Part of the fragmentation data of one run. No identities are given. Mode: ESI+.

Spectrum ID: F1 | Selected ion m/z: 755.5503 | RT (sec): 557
|Product m/z|Relative|
|-----|-----|
|737.502|0.325|
|713.956|0.374|
|711.957|1.000|
|679.456|0.269|
|467.313|0.354|
|447.297|0.393|
|233.178|0.372|
|186.128|0.271|
|175.137|0.834|
|117.095|0.863|
//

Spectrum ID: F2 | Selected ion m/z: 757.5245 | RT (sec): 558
|Product m/z|Relative|
|-----|-----|
|757.520|1.000|
|737.502|0.152|
|711.956|0.149|
|505.339|0.132|
|496.338|0.152|
|467.313|0.121|
|447.298|0.185|
|233.178|0.145|
|175.136|0.244|
|117.095|0.229|
//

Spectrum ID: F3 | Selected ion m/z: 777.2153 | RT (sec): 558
|Product m/z|Relative|
|-----|-----|
|737.502|0.540|
|693.999|0.965|
|621.415|0.542|
|460.304|0.542|
|438.293|0.624|
|402.264|0.636|
|233.180|1.000|
|186.131|0.583|
|157.126|0.571|
|117.097|0.714|
//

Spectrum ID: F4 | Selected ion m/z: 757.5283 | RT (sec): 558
|Product m/z|Relative|
|-----|-----|
|757.520|1.000|
|737.500|0.113|
|563.380|0.102|
|505.335|0.131|
|496.328|0.112|
|467.312|0.102|
|389.255|0.121|
|233.178|0.116|
|175.137|0.181|
|117.095|0.271|
//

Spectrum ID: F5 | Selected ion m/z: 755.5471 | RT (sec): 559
|Product m/z|Relative|
|-----|-----|
|713.955|0.326|
|711.956|0.767|
|679.459|0.275|
|496.332|0.279|
|447.297|0.412|
|438.290|0.279|
|233.177|0.343|
|186.127|0.253|
|175.136|0.605|
|117.095|1.000|
//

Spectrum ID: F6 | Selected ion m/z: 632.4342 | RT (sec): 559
|Product m/z|Relative|
|-----|-----|
|632.431|1.000|
|621.417|0.043|
|611.908|0.041|
|525.354|0.066|
|505.336|0.045|
|467.307|0.068|
|447.292|0.056|
|226.957|0.039|
|157.126|0.122|
|117.097|0.042|
//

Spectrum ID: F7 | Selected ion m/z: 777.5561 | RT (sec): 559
|Product m/z|Relative|
|-----|-----|
|737.500|0.405|
|693.994|1.000|
|525.350|0.396|
|496.328|0.393|
|489.323|0.396|
|438.286|0.436|
|233.177|0.675|
|157.124|0.652|
|117.095|0.964|
|99.084|0.545|
//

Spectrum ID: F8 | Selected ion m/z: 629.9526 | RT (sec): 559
|Product m/z|Relative|
|-----|-----|
|626.924|0.949|
|626.677|0.444|
|626.419|0.631|
|525.368|0.388|
|447.289|0.491|
|429.276|0.369|
|409.272|0.640|
|355.077|0.481|
|175.140|0.411|
|157.127|1.000|
//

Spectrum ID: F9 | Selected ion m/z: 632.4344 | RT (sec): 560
|Product m/z|Relative|
|-----|-----|
|632.430|1.000|
|563.374|0.051|
|487.333|0.048|
|438.293|0.051|
|389.237|0.045|
|371.247|0.048|
|175.142|0.056|
|157.127|0.113|
|115.081|0.046|
|99.083|0.054|
//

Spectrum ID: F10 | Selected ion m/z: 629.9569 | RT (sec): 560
|Product m/z|Relative|
|-----|-----|
|627.416|0.255|
|627.173|0.249|
|626.927|1.000|
|626.685|0.443|
|626.435|0.330|
|437.289|0.252|
|429.279|0.260|
|255.164|0.255|
|157.126|0.396|
|87.049|0.299|
//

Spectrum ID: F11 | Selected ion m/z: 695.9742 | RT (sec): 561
|Product m/z|Relative|
|-----|-----|
|695.971|0.348|
|692.458|0.274|
|675.443|0.357|
|585.380|0.268|
|447.300|0.310|
|175.136|0.274|
|157.124|0.242|
|133.091|0.304|
|115.082|0.257|
|87.048|1.000|
//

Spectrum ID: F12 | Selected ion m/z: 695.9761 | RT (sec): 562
|Product m/z|Relative|
|-----|-----|
|695.969|0.404|
|675.955|0.309|
|675.451|0.449|
|584.379|0.167|
|217.129|0.175|
|203.134|0.197|
|175.136|0.262|
|117.095|0.384|
|87.048|1.000|
|81.036|0.176|
//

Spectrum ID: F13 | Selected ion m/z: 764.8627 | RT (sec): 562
|Product m/z|Relative|
|-----|-----|
|764.864|1.000|
|737.499|0.153|
|679.457|0.147|
|496.333|0.208|
|467.310|0.207|
|447.292|0.175|
|438.291|0.204|
|409.269|0.167|
|389.252|0.146|
|380.247|0.144|
//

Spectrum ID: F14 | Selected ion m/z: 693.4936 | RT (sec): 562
|Product m/z|Relative|
|-----|-----|
|691.462|0.280|
|649.419|0.116|
|504.324|0.105|
|440.275|0.114|
|233.175|0.114|
|203.133|0.206|
|157.126|0.109|
|117.094|0.156|
|115.080|0.173|
|87.048|1.000|
//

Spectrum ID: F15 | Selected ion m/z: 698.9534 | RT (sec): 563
|Product m/z|Relative|
|-----|-----|
|698.956|1.000|
|696.718|0.064|
|696.474|0.095|
|696.219|0.103|
|695.967|0.064|
|695.727|0.042|
|675.957|0.064|
|675.450|0.068|
|203.132|0.043|
|87.049|0.197|
//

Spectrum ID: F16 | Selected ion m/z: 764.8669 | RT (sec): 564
|Product m/z|Relative|
|-----|-----|
|764.865|1.000|
|737.503|0.163|
|679.460|0.148|
|525.353|0.171|
|496.331|0.197|
|467.310|0.207|
|447.296|0.150|
|438.291|0.217|
|380.251|0.149|
|117.096|0.188|
//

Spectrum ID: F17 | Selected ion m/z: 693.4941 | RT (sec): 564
|Product m/z|Relative|
|-----|-----|
|691.461|0.345|
|690.454|0.152|
|675.451|0.196|
|475.296|0.187|
|319.211|0.125|
|203.132|0.311|
|175.138|0.127|
|145.091|0.124|
|117.095|0.193|
|87.048|1.000|
//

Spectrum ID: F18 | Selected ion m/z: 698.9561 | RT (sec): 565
|Product m/z|Relative|
|-----|-----|
|698.956|1.000|
|696.978|0.050|
|696.721|0.077|
|696.474|0.109|
|696.216|0.065|
|695.964|0.096|
|675.455|0.046|
|417.250|0.049|
|203.132|0.060|
|87.049|0.242|
//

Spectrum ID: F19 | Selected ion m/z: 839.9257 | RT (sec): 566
|Product m/z|Relative|
|-----|-----|
|795.541|0.627|
|563.372|0.516|
|554.375|0.590|
|525.353|0.514|
|496.837|0.596|
|467.314|0.801|
|438.290|0.747|
|233.177|0.511|
|175.138|0.929|
|117.096|1.000|
//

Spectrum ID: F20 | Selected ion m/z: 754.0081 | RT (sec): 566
|Product m/z|Relative|
|-----|-----|
|711.960|0.992|
|621.423|0.561|
|505.336|0.639|
|496.330|0.456|
|467.311|0.439|
|447.293|0.495|
|389.251|0.414|
|233.179|0.473|
|175.136|0.791|
|117.095|1.000|
//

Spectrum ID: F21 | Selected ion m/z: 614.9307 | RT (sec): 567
|Product m/z|Relative|
|-----|-----|
|612.394|0.571|
|611.883|0.620|
|611.395|1.000|
|594.396|0.613|
|504.753|0.394|
|157.127|0.568|
|99.084|0.296|
|87.049|0.373|
//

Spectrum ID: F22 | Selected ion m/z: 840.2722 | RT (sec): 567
|Product m/z|Relative|
|-----|-----|
|795.539|0.719|
|737.506|0.721|
|525.352|0.809|
|496.338|0.637|
|447.291|0.877|
|233.176|0.645|
|186.128|0.588|
|175.136|0.968|
|117.095|1.000|
|99.084|0.657|
//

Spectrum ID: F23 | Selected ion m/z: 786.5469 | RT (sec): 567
|Product m/z|Relative|
|-----|-----|
|786.544|1.000|
|784.544|0.136|
|784.205|0.198|
|783.881|0.268|
|783.539|0.213|
|764.872|0.078|
|764.531|0.091|
|764.194|0.094|
|175.137|0.124|
|117.096|0.120|
//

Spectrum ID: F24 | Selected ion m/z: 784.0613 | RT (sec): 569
|Product m/z|Relative|
|-----|-----|
|764.524|0.504|
|764.193|0.342|
|679.465|0.282|
|447.294|0.410|
|438.290|0.288|
|313.200|0.320|
|233.181|0.538|
|186.129|0.523|
|175.138|1.000|
|117.095|0.754|
//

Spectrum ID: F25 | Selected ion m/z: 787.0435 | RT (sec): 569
|Product m/z|Relative|
|-----|-----|
|787.044|1.000|
|785.529|0.076|
|784.547|0.091|
|784.212|0.159|
|783.874|0.194|
|783.538|0.141|
|764.529|0.103|
|764.194|0.075|
|175.137|0.130|
|117.095|0.182|
//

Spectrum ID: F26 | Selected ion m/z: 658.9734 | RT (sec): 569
|Product m/z|Relative|
|-----|-----|
|655.460|0.475|
|617.919|0.663|
|615.917|0.424|
|563.381|0.341|
|519.330|0.384|
|380.248|0.341|
|177.121|0.330|
|175.133|0.598|
|157.126|1.000|
|117.095|0.344|
//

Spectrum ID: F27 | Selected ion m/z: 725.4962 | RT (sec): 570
|Product m/z|Relative|
|-----|-----|
|722.490|0.193|
|722.241|0.299|
|721.740|0.264|
|704.469|0.302|
|203.130|0.143|
|157.126|0.157|
|117.096|0.438|
|115.081|0.163|
|99.085|0.146|
|87.048|1.000|
//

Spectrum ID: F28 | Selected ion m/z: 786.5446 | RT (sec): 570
|Product m/z|Relative|
|-----|-----|
|786.543|1.000|
|784.544|0.091|
|784.209|0.171|
|783.877|0.208|
|783.543|0.148|
|764.867|0.068|
|764.533|0.073|
|389.251|0.048|
|175.137|0.122|
|117.095|0.104|
//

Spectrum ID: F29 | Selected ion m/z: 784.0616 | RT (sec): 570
|Product m/z|Relative|
|-----|-----|
|780.529|0.393|
|764.862|0.331|
|764.536|0.337|
|764.200|0.348|
|389.252|0.407|
|233.179|0.465|
|186.129|0.410|
|175.137|0.913|
|117.095|1.000|
|99.086|0.328|
//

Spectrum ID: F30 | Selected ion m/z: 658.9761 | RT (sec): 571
|Product m/z|Relative|
|-----|-----|
|621.411|0.348|
|617.914|0.415|
|615.912|0.564|
|439.287|0.342|
|438.294|0.338|
|389.249|0.463|
|177.123|0.404|
|175.138|0.638|
|157.128|1.000|
|117.097|0.519|
//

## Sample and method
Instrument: impact
Method: LC-MS C18 positive ESI, maXis Impact
Run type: blank
Tags: Chagas, fecal, Trypanosoma cruzi
